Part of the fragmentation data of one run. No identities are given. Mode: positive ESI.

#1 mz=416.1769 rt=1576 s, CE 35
398.843   1183, 338.953   10000, 320.801   5083

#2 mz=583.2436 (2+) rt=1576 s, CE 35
1043.308   984, 573.993   1868, 571.762   1383, 565.189   3474, 561.522   1052, 509.516   1067, 483.442   1049, 481.160   997, 479.191   1486, 476.279   1407, 471.936   5181, 465.606   975, 452.332   1186, 361.091   10000

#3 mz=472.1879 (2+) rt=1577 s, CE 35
464.381   441, 454.290   771, 361.140   10000

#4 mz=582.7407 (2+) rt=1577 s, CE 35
565.238   3889, 564.138   2169, 546.340   2292, 492.002   5122, 489.211   3406, 457.214   3054, 451.246   2720, 450.354   10000, 420.245   6074, 417.156   4346, 408.892   2935, 400.065   2155, 360.296   2939, 334.209   8052

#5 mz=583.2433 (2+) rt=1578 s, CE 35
943.456   931, 762.674   1067, 701.903   1331, 566.188   998, 565.047   2891, 543.255   681, 536.900   1357, 482.017   681, 471.932   10000, 421.087   897, 391.023   781, 361.229   2291, 330.828   911, 275.073   718

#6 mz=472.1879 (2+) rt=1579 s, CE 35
499.286   406, 460.434   457, 454.340   781, 361.058   10000, 340.661   529, 291.235   403

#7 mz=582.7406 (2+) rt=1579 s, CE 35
732.009   4639, 571.118   5200, 565.053   10000, 564.075   5337, 546.358   4585, 528.773   5601, 499.173   6040, 492.339   6621, 450.304   7261, 409.752   6714, 367.136   4966, 358.777   4419, 334.052   5435, 317.112   5439

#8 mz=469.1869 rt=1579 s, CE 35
451.876   658, 451.146   5225, 449.418   1910, 409.194   10000, 406.909   785, 391.156   2720, 367.134   1871, 349.045   1541, 340.167   643, 306.894   5933, 293.108   2854, 273.220   1045, 247.027   1238, 187.025   970

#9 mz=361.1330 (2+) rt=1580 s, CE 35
499.250   3840, 498.494   735, 439.160   1111, 331.120   756, 330.418   1970, 325.050   1615, 315.227   2817, 309.796   1135, 295.190   1467, 279.215   1237, 271.077   2227, 249.727   10000, 219.604   1508, 198.963   876

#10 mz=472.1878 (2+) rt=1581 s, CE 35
455.318   706, 454.267   854, 361.150   10000, 213.165   403

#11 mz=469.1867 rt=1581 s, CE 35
451.234   4839, 424.936   529, 409.021   8638, 391.126   2135, 367.346   484, 349.022   2487, 329.223   526, 307.117   10000, 293.093   5103, 273.158   481

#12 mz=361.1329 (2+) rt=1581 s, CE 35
499.290   2330, 498.660   1893, 439.036   1383, 343.201   1520, 330.878   3081, 325.238   1372, 315.206   1683, 295.263   1109, 271.164   1401, 249.728   10000, 222.732   712, 219.643   2051, 198.865   964, 162.977   959

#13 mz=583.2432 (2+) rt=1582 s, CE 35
566.269   10000, 543.988   2230, 509.601   1973, 479.259   4868, 472.507   6699, 451.918   5273, 437.239   2913, 422.162   5205, 414.259   2683, 410.289   2800, 404.087   2400, 375.386   2249, 362.156   4070, 361.179   3738

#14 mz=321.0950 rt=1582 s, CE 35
303.219   4651, 302.129   2710, 291.232   2164, 284.875   1202, 274.956   10000, 261.084   1996, 255.049   742, 239.100   701, 236.164   7280, 214.997   1420, 163.018   1036, 159.021   2452, 158.043   1552, 144.904   966

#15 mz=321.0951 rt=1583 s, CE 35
304.344   1242, 303.190   6025, 302.214   5278, 291.114   3296, 277.161   1400, 275.195   7598, 274.282   4194, 261.066   3191, 236.165   10000, 219.120   3635, 215.003   2581, 210.035   1315, 159.137   2588, 158.004   2017

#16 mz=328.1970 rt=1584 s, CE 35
310.300   1276, 309.260   572, 283.040   649, 120.889   10000, 103.005   789

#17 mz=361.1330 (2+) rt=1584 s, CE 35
499.178   5068, 439.177   1385, 343.261   676, 330.852   3047, 325.217   613, 315.092   1664, 309.852   1411, 295.212   674, 271.095   1036, 249.791   10000, 223.008   1115, 199.080   614, 162.915   1199, 144.905   525

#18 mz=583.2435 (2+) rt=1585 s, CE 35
574.426   5635, 565.929   4692, 549.294   6719, 543.488   5166, 494.306   3057, 480.361   3047, 473.166   10000, 472.225   3430, 463.149   2810, 435.183   2578, 422.104   4844, 360.005   3047, 352.854   2986, 232.238   3044

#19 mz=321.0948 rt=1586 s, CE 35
312.155   1602, 303.123   4944, 302.253   5161, 291.112   1694, 275.140   10000, 269.991   2098, 260.913   3276, 236.157   3843, 222.813   1003, 218.946   939, 215.025   1604, 205.059   895, 158.958   1396, 148.875   877

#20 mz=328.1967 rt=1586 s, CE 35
310.335   952, 282.775   644, 120.926   10000, 102.920   606

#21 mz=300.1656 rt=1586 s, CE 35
246.172   537, 138.041   1940, 120.949   10000

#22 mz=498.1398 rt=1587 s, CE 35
481.273   542, 439.182   10000, 438.072   2620, 421.096   422, 379.121   1388, 378.084   678, 361.167   463, 360.155   403, 337.128   3540, 336.058   1626, 289.140   415, 277.074   1554, 276.014   1292

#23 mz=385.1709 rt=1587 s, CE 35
375.738   2155, 368.261   1588, 367.342   10000, 349.286   1221, 339.398   3037, 331.986   2483, 326.701   1245, 311.899   1586, 294.891   1245, 280.196   1910, 242.063   1699, 213.056   1357, 136.946   2795, 127.060   1130

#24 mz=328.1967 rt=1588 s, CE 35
310.241   787, 282.961   609, 120.988   10000, 103.001   899

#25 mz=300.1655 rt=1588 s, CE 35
282.715   6787, 138.008   1493, 120.894   10000

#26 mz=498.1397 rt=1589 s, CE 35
453.104   424, 439.124   10000, 438.024   2620, 421.059   474, 379.102   1432, 349.048   476, 337.104   4014, 336.045   853, 289.035   411, 277.029   1300, 276.173   964

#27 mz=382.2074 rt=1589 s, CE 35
375.900   646, 373.893   835, 369.716   1378, 364.201   2668, 354.413   993, 346.824   2534, 311.105   1011, 293.001   1305, 270.817   10000, 240.742   1174, 220.155   3240, 214.244   2656, 166.956   2194, 148.977   1548

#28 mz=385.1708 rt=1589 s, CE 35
375.870   3596, 371.453   2424, 367.253   10000, 366.304   9844, 360.674   1877, 356.229   1788, 355.014   1409, 349.145   2314, 339.209   4688, 310.211   1522, 289.290   1874, 286.204   1876, 212.999   2524, 203.881   2539

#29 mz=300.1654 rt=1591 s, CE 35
283.069   2460, 246.150   461, 138.032   1097, 120.894   10000, 103.010   497

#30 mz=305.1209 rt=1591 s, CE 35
287.150   795, 185.158   1176, 143.001   10000

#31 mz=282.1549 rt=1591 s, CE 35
273.263   471, 266.068   10000, 265.067   2803, 264.167   5137, 259.282   470, 210.151   470, 193.066   437, 162.021   538, 150.013   1162, 135.965   1851, 120.071   1464, 102.978   537, 95.083   470, 84.945   5610

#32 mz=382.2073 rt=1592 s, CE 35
364.317   2568, 340.992   867, 336.027   2314, 322.141   985, 310.314   773, 293.211   988, 282.093   648, 270.805   10000, 267.260   771, 248.792   698, 220.093   2174, 214.086   2505, 213.168   4744, 166.976   4521

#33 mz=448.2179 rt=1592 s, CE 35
430.318   714, 429.132   458, 286.030   639, 166.006   10000

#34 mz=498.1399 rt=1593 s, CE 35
438.026   10000, 420.173   432, 378.116   1334, 336.019   3501, 276.059   1674

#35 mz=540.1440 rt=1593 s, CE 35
522.298   959, 465.251   1631, 411.205   10000, 336.157   3650, 308.192   1028

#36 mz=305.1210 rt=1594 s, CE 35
287.205   1043, 286.109   1075, 184.950   1163, 143.023   10000

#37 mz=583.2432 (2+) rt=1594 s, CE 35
721.555   4529, 568.668   4292, 565.193   5049, 564.135   4194, 551.494   4890, 520.810   4619, 502.502   6533, 479.257   5034, 478.613   3416, 455.259   10000, 438.114   6377, 398.333   5122, 395.331   3628, 302.372   8418

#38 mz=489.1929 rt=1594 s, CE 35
469.346   2502, 468.721   4412, 445.126   5698, 444.123   5688, 443.020   2744, 442.325   2742, 414.083   5176, 356.138   4277, 327.178   10000, 326.381   2729, 296.108   2739, 261.226   2058, 257.266   3196

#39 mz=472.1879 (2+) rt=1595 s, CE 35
570.497   1372, 455.552   5044, 454.295   9409, 411.988   1227, 373.470   1360, 366.402   1877, 360.955   10000, 341.463   1866, 330.952   3008, 324.383   1362, 310.357   1708, 309.291   1875, 308.189   3494

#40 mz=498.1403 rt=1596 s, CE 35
437.987   10000, 378.117   1481, 360.078   411, 336.001   3640, 276.105   1816

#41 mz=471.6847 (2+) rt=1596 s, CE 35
489.022   1334, 455.440   2866, 454.382   10000, 453.386   1689, 411.238   3252, 395.191   2023, 393.296   1805, 384.916   1213, 375.775   1569, 372.011   1212, 349.990   2532, 340.241   1331, 338.929   1426, 324.157   1210

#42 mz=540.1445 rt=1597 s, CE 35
522.266   814, 465.216   1411, 411.132   10000, 336.074   3015, 308.186   978

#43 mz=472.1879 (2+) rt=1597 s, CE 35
455.266   497, 362.096   4976, 361.446   10000

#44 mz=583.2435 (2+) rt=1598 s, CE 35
920.642   3789, 545.626   3616, 536.570   3494, 510.940   3413, 501.650   2666, 485.040   6807, 479.021   2664, 401.143   2333, 383.716   2167, 374.994   3989, 361.105   10000, 350.042   3655, 317.080   2335, 313.187   2834

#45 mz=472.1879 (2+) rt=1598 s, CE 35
499.245   617, 362.290   438, 361.074   10000

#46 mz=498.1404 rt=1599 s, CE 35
438.007   10000, 378.117   1580, 336.025   3240, 275.993   1625

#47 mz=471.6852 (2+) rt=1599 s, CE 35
461.214   1572, 453.952   3625, 453.163   10000, 439.642   3030, 429.156   2698, 420.202   2445, 363.269   1490, 360.776   5205, 360.146   6821, 357.154   2360, 339.128   4624, 310.204   1925, 309.190   3816, 249.825   2262

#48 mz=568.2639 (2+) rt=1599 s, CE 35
550.367   10000, 549.766   3762, 523.421   3235, 508.316   1996, 470.393   2444, 467.823   1904, 463.295   3545, 456.740   1451, 455.498   1934, 438.374   1370, 436.143   1654, 406.448   1660, 377.772   1603, 358.284   1987

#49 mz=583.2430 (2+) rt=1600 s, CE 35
565.445   10000, 564.478   2390, 537.226   2052, 516.237   1895, 462.626   2155, 461.274   2297, 460.508   1628, 457.055   2122, 421.303   3330, 403.517   2524, 394.610   2834, 385.152   1895, 338.103   1760, 289.288   2025

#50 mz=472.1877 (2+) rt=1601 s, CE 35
499.211   809, 361.025   10000, 330.961   518, 250.002   491

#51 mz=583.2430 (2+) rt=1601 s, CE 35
755.659   558, 565.196   1846, 561.678   734, 534.357   557, 508.229   1119, 502.994   801, 485.118   1031, 472.000   6855, 467.151   533, 434.900   688, 418.558   622, 360.990   10000, 352.072   798, 310.084   986

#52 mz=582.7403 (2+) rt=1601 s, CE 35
573.373   8555, 515.073   6919, 481.631   7485, 473.350   7515, 462.686   6895, 454.168   8135, 453.008   6895, 451.942   10000, 437.439   10000, 421.382   8149, 405.489   6968, 380.376   7495, 359.150   7510, 231.180   6895

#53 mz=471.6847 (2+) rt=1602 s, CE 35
411.190   553, 408.875   472, 360.953   436, 360.218   10000, 309.285   546

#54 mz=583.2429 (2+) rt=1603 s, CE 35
565.224   10000, 516.307   6196, 479.252   6240, 472.865   3765, 462.329   4124, 421.199   3774, 407.031   3757, 375.483   5156, 361.270   7095, 359.283   5566, 345.888   3762, 325.242   3142, 318.352   3140, 298.201   3550

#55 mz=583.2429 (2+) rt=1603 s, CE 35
705.098   573, 566.081   966, 565.433   1346, 564.772   1292, 548.249   687, 483.158   649, 479.161   2556, 471.991   10000, 395.856   648, 393.385   815, 361.699   1058, 361.032   6650, 342.285   685, 330.972   686

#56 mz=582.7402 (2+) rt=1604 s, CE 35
569.651   7070, 565.616   6016, 564.401   5371, 545.401   8706, 537.154   3672, 507.399   5469, 461.139   9771, 436.166   4893, 421.082   3682, 407.132   10000, 400.300   3171, 385.387   4324, 359.023   4895, 341.560   6094

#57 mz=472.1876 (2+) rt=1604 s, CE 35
361.322   10000

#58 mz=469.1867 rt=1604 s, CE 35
451.161   547, 409.041   10000, 391.144   2734, 367.137   1396, 349.098   1791, 331.059   478, 307.021   3044, 247.073   848

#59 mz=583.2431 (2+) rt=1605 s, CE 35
901.347   660, 565.576   2407, 516.905   564, 501.414   494, 485.246   564, 479.271   866, 472.060   9839, 466.984   626, 455.212   660, 421.195   1042, 409.403   1094, 391.305   1127, 361.183   10000, 360.262   672

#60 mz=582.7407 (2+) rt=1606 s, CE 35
804.367   2422, 565.041   4766, 564.267   10000, 537.305   3284, 523.283   2087, 471.084   4546, 462.242   2242, 449.389   2388, 437.037   1824, 420.445   2129, 402.243   2428, 394.301   2571, 391.982   2151, 360.243   5400

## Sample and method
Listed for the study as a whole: Petroselinum crispum, blank sample
Instrument: LTQ-FT (Thermo Fisher Scientific)
Sample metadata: cultivar: Paramount; tissue: shoot; organism: Petroselinum crispum; treatment: cultivation shelf grown
Title: LC-MS analysis of parsley
Accession: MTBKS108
